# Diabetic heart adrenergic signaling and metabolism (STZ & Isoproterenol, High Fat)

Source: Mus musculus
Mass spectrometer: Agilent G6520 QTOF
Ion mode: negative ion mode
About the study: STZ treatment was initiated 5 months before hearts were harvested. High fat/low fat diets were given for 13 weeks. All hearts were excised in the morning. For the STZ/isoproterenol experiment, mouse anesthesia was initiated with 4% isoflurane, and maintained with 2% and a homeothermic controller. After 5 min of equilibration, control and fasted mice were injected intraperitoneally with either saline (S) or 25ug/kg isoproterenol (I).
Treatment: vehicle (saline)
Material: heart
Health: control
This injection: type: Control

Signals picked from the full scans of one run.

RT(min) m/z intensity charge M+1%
2.97 1003.547 4.7e3 1 65
2.98 462.282 3.2e4 1 27
2.98 368.962 3.1e4 1 9
2.98 307.182 6.6e3 1 17
2.98 337.192 6.5e3 1 19
3.00 476.261 6.7e4 1 26
3.00 59.011 5.1e3 - -
3.00 412.951 4.8e3 1 11
3.02 478.276 9.0e4 1 26
3.02 436.267 5.1e4 1 26
3.02 405.140 6.9e3 - -
3.03 293.167 4.5e4 1 17
3.05 452.262 9.5e4 1 23
3.05 283.252 1.1e4 1 20
3.07 480.292 1.9e5 1 25
3.07 464.297 2.3e4 - -
3.08 309.162 1.2e4 1 19
3.08 538.247 8.6e3 1 27
3.08 353.188 8.3e3 1 22
3.08 397.212 4.9e3 1 26
3.10 865.474 1.5e4 1 54
3.10 279.151 8.2e3 1 19
3.12 465.290 3.5e4 1 41
3.15 287.149 4.9e3 1 20
3.17 265.136 1.3e5 1 13
3.17 339.186 2.5e4 1 23
3.18 841.477 4.6e3 1 56
3.23 325.171 1.1e5 1 20
3.23 207.129 1.1e4 1 16
3.23 239.056 5.6e3 - -
3.25 134.040 2.1e4 1 9
3.28 817.476 2.8e4 1 55
3.30 183.003 4.8e3 1 20
3.31 311.156 1.2e5 1 20
3.31 309.134 4.7e3 - -
3.36 390.253 1.1e4 1 28
3.40 297.140 4.1e4 1 18
3.40 793.498 7.5e3 - -
3.41 388.236 7.2e3 1 25
3.43 407.280 2.1e4 1 35
3.46 409.294 5.3e3 1 31
3.48 386.222 1.4e4 1 27
3.48 604.439 6.6e3 1 43
3.50 157.028 6.4e3 - -
3.50 362.222 6.3e3 - -
3.53 769.476 2.5e4 1 45
3.60 355.250 7.5e4 1 25
3.61 357.265 4.0e4 1 28
3.63 359.280 9.0e3 1 25
3.65 168.981 5.0e4 1 4
3.65 819.490 7.6e3 1 60
3.66 1133.945 5.1e3 1 28
3.71 327.220 3.9e6 1 24
3.73 331.250 4.4e5 1 22
3.73 333.264 3.9e4 1 20
3.73 363.196 2.9e4 1 25
3.73 507.278 2.6e4 1 32
3.73 385.179 5.3e3 - -
3.73 191.171 4.6e3 - -
3.75 329.235 1.6e6 1 24
3.75 130.080 7.5e4 1 8
3.75 888.546 3.7e4 1 58
3.75 365.201 1.5e4 1 26
3.75 509.292 8.6e3 1 32
3.75 325.203 6.6e3 - -
3.76 1156.758 1.5e4 1 77
3.78 317.234 6.6e3 1 28
3.80 864.504 4.4e4 1 54
3.81 335.281 1.6e4 - -
3.81 814.510 7.1e3 - -
3.85 315.219 1.3e4 - -
3.85 817.486 4.6e3 - -
3.86 303.221 1.6e6 1 23
3.86 307.251 2.3e5 1 21
3.88 305.236 6.5e5 1 20
3.88 323.282 1.1e4 1 26
3.88 1132.759 8.6e3 1 76
3.89 309.268 7.2e5 1 21
3.89 483.278 1.1e4 1 35
3.93 301.205 2.0e5 1 22
3.93 295.252 4.1e4 1 23
3.94 293.236 1.1e4 1 28
3.94 339.194 8.8e3 1 20
3.94 89.020 5.0e3 - -
3.96 341.200 4.7e3 - -
3.96 321.232 4.7e3 1 27
4.01 281.237 5.5e6 1 20
4.01 337.298 8.0e4 1 25
4.01 461.294 1.3e4 1 30
4.01 377.220 6.5e3 1 28
4.03 1110.772 3.5e4 1 59
4.04 283.252 1.2e6 1 20
4.04 297.266 2.4e4 - -
4.04 583.449 7.6e3 1 36
4.06 179.047 2.3e4 1 9
4.06 793.519 7.1e3 1 31
4.08 279.222 1.2e7 1 23
4.08 1108.761 4.9e4 1 75
4.08 459.279 3.0e4 1 27
4.08 581.435 9.9e3 1 40
4.08 315.199 7.6e3 1 24
4.08 361.220 4.9e3 - -
4.09 774.517 1.5e4 1 52
4.09 375.207 9.2e3 - -
4.09 298.270 5.7e3 - -
4.11 269.237 8.0e4 1 19
4.11 215.023 5.0e4 1 8
4.11 311.281 4.9e4 1 23
4.11 767.515 1.0e4 1 30
4.13 267.222 6.5e4 1 20
4.13 771.492 2.5e4 1 46
4.14 277.206 8.2e5 1 20
4.14 1084.760 1.7e4 1 67
4.14 351.313 7.3e3 1 28
4.16 255.222 4.6e6 1 18
4.16 275.190 1.9e4 1 22
4.16 769.477 1.4e4 1 47
4.16 743.459 5.2e3 - -
4.18 265.206 1.2e4 1 23
4.18 351.208 8.2e3 1 31
4.19 253.207 9.2e5 1 18
4.19 1176.200 1.2e4 1 33
4.21 113.018 6.2e3 - -
4.23 343.215 2.2e4 1 24
4.23 321.031 1.6e4 1 19
4.23 172.982 6.9e3 - -
4.23 181.063 4.9e3 - -
4.24 251.191 1.9e5 1 17
4.24 241.207 9.6e4 1 17
4.26 239.191 1.3e4 1 19
4.26 296.123 1.2e4 1 17
4.26 325.297 8.3e3 1 26
4.28 249.175 2.6e4 1 18
4.28 345.229 6.2e3 - -
4.29 138.013 9.2e3 1 10
4.29 247.159 5.9e3 1 18
4.33 227.192 2.9e5 1 16
4.33 555.254 7.9e3 1 35
4.36 319.215 2.1e4 1 25
4.36 511.285 7.0e3 1 33
4.38 116.066 5.1e5 - -
4.38 225.176 5.6e4 1 17
4.38 365.329 2.7e4 1 27
4.39 293.200 2.7e4 1 20
4.41 237.176 2.2e4 1 15
4.41 509.271 2.0e4 1 29
4.41 269.205 7.3e3 - -
4.41 793.488 5.9e3 1 53
4.43 117.069 3.0e4 1 11
4.43 188.978 1.7e4 - -
4.44 267.188 1.2e4 - -
4.44 311.209 5.8e3 - -
4.46 309.196 1.0e4 - -
4.46 405.142 1.0e4 1 36
4.46 317.200 7.0e3 1 25
4.46 959.595 4.9e3 - -
4.48 223.160 3.8e4 1 17
4.48 367.092 1.8e4 - -
4.48 310.114 1.5e4 - -
4.49 507.256 2.3e4 1 27
4.49 213.176 9.6e3 1 17
4.52 339.314 1.9e4 1 24
4.57 299.245 7.2e3 1 18
4.59 484.261 5.7e3 1 25
4.64 483.257 2.2e4 - -
4.66 243.186 4.6e3 1 19
4.67 199.161 2.4e4 1 15
4.69 297.232 1.1e4 1 22
4.69 241.172 8.3e3 1 20
4.71 295.216 2.5e4 1 21
4.71 816.508 6.8e3 1 51
4.76 284.104 5.0e3 - -
4.79 135.024 8.8e4 - -
4.79 197.145 6.7e3 1 15
4.81 164.064 3.5e4 - -
4.81 239.155 1.2e4 1 16
4.82 203.073 1.4e4 1 14
4.84 136.027 6.1e3 - -
4.84 911.597 5.3e3 1 60
4.87 188.012 1.1e4 - -
4.99 293.166 1.6e4 1 21
5.01 125.011 9.0e3 - -
5.04 745.479 6.5e4 1 44
5.04 311.211 1.1e4 - -
5.04 299.076 5.3e3 - -
5.06 364.218 7.7e3 - -
5.07 472.162 1.6e4 - -
5.07 771.494 7.6e3 1 53
5.09 88.036 5.8e4 - -
5.09 282.073 5.4e3 - -
5.09 215.155 4.8e3 - -
5.11 283.102 3.9e4 - -
5.12 978.949 7.0e3 - -
5.14 112.046 1.0e4 - -
5.22 130.056 5.4e4 - -
5.22 148.036 8.2e3 - -
5.22 213.140 6.4e3 1 18
5.24 171.131 9.1e3 1 13
5.34 937.602 8.2e3 1 28
5.39 935.596 4.4e4 1 58
